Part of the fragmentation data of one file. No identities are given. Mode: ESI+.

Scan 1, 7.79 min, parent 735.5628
86.0966 3
184.0736 100
185.0771 37
186.0781 29
187.0814 3
735.5653 4

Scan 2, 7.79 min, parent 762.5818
57.0703 3
71.0857 3
81.0700 4
83.0856 3
85.1013 2
95.0857 5
97.1013 3
109.1014 3
111.1169 2
121.1014 2
123.1168 2
135.1171 2
184.0736 11
185.0771 5
186.0781 5
237.2218 5
267.2681 3
311.2587 2
324.2532 3
577.5200 100
578.5232 3

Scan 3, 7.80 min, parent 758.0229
86.0965 2
184.0735 100

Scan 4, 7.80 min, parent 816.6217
182.1541 2
184.0734 100
758.5666 8

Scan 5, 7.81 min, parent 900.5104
86.0969 10
146.9826 48
570.2167 11
597.4911 76
721.4808 62
773.4332 10
780.5533 100
863.6008 11

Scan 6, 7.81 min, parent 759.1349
86.0965 2
184.0735 100
185.0770 5

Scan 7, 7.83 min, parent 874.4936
146.9822 52
167.1913 16
343.8474 14
549.4844 18
569.0045 15
571.4685 74
695.4583 56
754.5393 100
838.1603 14

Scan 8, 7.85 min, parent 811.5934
184.0735 100
185.0773 32
186.0785 20
207.9986 29
209.0016 2
341.3065 9
482.1327 2
543.5621 2
627.5310 11
771.8802 2
811.5895 2

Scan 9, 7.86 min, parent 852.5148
124.9923 11
146.9816 39
201.2207 12
470.9553 11
571.4720 98
695.4622 36
754.5345 100

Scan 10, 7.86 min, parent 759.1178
86.0965 2
184.0736 100
185.0770 5

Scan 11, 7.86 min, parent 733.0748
86.0965 2
184.0736 100
185.0771 4

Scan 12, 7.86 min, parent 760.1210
86.0965 2
184.0736 100
185.0770 16
186.0780 2

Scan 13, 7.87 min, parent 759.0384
86.0965 2
184.0735 100
185.0770 4

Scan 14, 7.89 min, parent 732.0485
184.0736 100

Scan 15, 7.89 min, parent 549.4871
61.9967 10
69.0704 12
164.0829 11
549.4879 100

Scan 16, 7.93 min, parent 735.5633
86.0964 2
184.0736 100
185.0772 37
186.0780 27
187.0813 3

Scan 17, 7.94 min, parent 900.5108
73.8878 7
146.9819 19
575.5004 14
597.4856 70
721.4785 36
780.5527 100

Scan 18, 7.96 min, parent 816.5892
184.0737 100
758.5793 3

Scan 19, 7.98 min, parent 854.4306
119.8356 7
175.1862 7
296.7785 8
734.4708 100

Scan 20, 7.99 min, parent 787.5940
184.0737 100
185.0775 31
186.0781 20
187.0812 2
603.5366 35

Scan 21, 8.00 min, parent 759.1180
86.0965 2
184.0736 100
185.0770 5

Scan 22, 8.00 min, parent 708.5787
69.0093 3
69.9009 3
81.9018 3
101.9362 3
184.0735 40
185.0779 8
262.2531 100
387.3262 3
528.5134 5
708.5735 16

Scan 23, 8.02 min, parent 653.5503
81.0695 17
119.0858 22
238.9742 16
287.0613 15
457.1168 20
544.1818 20
563.3859 24
653.5472 100

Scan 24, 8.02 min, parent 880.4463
304.1147 6
331.9569 6
459.9567 7
538.0535 6
760.4890 100
825.7615 9

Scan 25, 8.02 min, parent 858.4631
323.3777 5
342.2174 5
436.5006 6
439.7571 5
616.0049 5
760.3620 6
760.4872 100

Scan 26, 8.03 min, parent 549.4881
57.0703 15
71.0858 21
77.0781 10
81.0700 18
95.0854 19
123.1170 14
135.1178 13
137.1319 11
274.8971 11
278.9707 10
302.1520 12
410.9176 13
529.8375 13
549.4913 100

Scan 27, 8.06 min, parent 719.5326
95.0857 2
184.0736 100
185.0773 18
186.0782 5
576.5071 12
577.5098 12
578.5135 51

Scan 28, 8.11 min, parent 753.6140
86.0964 2
184.0736 100
753.6140 4

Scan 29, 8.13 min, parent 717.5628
69.0699 2
81.0698 3
83.0857 4
95.0858 4
97.1011 3
121.1011 2
135.1166 2
184.0735 100
185.0772 9
237.2214 3
265.2525 3
575.5043 9
576.5076 97
717.5621 4

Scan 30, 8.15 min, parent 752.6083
86.0964 2
184.0736 100
752.6068 2

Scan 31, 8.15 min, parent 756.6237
184.0736 100
185.0771 33
186.0781 25
187.0822 2
756.6187 5

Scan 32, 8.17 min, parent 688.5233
184.0736 100
313.2707 2
318.8208 2
436.9222 2
438.0829 2
549.4879 30
575.5037 3
642.8291 3

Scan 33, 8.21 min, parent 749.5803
184.0736 100
185.0773 33
186.0781 26
187.0804 3
364.2619 5
385.2750 12
386.2778 18
749.5721 4

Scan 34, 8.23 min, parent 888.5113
76.0910 10
81.0054 10
101.0661 10
146.9821 45
391.1837 14
447.0986 13
585.4833 48
606.6149 13
709.4752 24
768.5557 100

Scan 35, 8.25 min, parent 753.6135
86.0965 2
184.0736 100
753.6138 3

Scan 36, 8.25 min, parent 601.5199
67.0546 15
81.0699 15
89.0597 15
95.0856 46
133.0862 17
404.8462 17
548.5701 14
601.5210 100

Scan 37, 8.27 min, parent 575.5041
152.9292 50
329.3469 54
459.3741 72
575.4993 100

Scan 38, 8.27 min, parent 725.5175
84.9160 3
86.9087 3
103.0768 3
109.0315 3
130.0181 2
132.1113 3
199.7984 3
214.9598 3
306.2872 3
360.1783 3
469.2777 6
497.3090 12
529.1836 3
566.9980 3
725.5170 100

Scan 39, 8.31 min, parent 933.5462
69.0756 5
286.9904 100
292.0821 6
303.1697 4
363.2491 6
391.0163 5
506.7833 5
656.5632 7
781.3215 6
804.7892 5
933.5443 71

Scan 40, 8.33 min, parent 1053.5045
75.9286 7
97.1332 7
200.0512 8
286.9909 55
479.5723 9
495.8868 10
919.5693 10
933.5461 100

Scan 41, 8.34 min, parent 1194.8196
94.9409 5
166.9788 5
186.7770 5
219.1752 10
465.8603 5
496.0759 6
552.8117 6
561.4981 6
563.2277 100
619.2914 52
675.3486 46
682.8505 5
729.2859 41
731.4135 50
785.3470 20
787.4723 10
841.4146 6
843.5330 20
899.6030 11

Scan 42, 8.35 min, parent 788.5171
59.0496 12
65.9141 9
120.9665 17
164.0086 47
184.0739 49
219.2471 10
341.3053 13
374.3676 12
524.4227 13
532.6167 12
603.5352 25
647.5029 100
786.6082 13
788.5200 14

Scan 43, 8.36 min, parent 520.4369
57.0703 5
102.1278 3
149.0600 3
177.0549 100
184.0737 32
195.0664 3
205.1210 4
233.1184 12
242.9752 2
267.7947 3
484.2284 3
491.4757 3

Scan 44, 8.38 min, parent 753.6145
184.0736 100

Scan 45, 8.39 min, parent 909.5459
286.9908 100
435.1896 7
502.0891 5
811.9291 7
909.5488 65

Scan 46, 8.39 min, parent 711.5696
54.0843 3
116.1244 3
184.1349 4
197.8762 4
272.2975 4
311.1566 3
355.2820 3
426.4342 4
570.5477 100

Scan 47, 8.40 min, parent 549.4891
50.9786 6
51.0238 6
57.0705 12
66.9796 7
69.0701 10
71.0856 10
74.0170 8
81.0703 11
83.0855 13
85.1012 11
95.0858 13
97.1018 11
109.1012 14
200.0008 9
237.2205 11
239.2366 10
257.9115 9
259.0734 9
546.2914 8
549.4843 100

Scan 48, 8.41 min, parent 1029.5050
71.9210 5
130.0191 5
272.7784 5
286.9908 49
497.7065 6
543.1482 6
909.3997 6
909.5466 100

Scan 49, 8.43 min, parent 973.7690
76.9863 6
717.5206 8
884.7397 9
938.5311 8
973.7747 100

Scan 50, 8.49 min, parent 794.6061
184.0735 100

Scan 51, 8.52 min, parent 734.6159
184.0736 100
185.0770 5
186.0780 3

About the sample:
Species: Homo sapiens
MS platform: Thermo Q Exactive Orbitrap
Genotype: THEM6 knockout 1 (CRISPR)
Material: prostate cancer cells
Strain: 22Rv1
Extract: butanol-methanol 1:1
Sample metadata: condition: 22rv1_T6_KO1; chromatography: Reversed phase; Acquity CSH C18 (100 x 2.1mm, 1.7um)
Project: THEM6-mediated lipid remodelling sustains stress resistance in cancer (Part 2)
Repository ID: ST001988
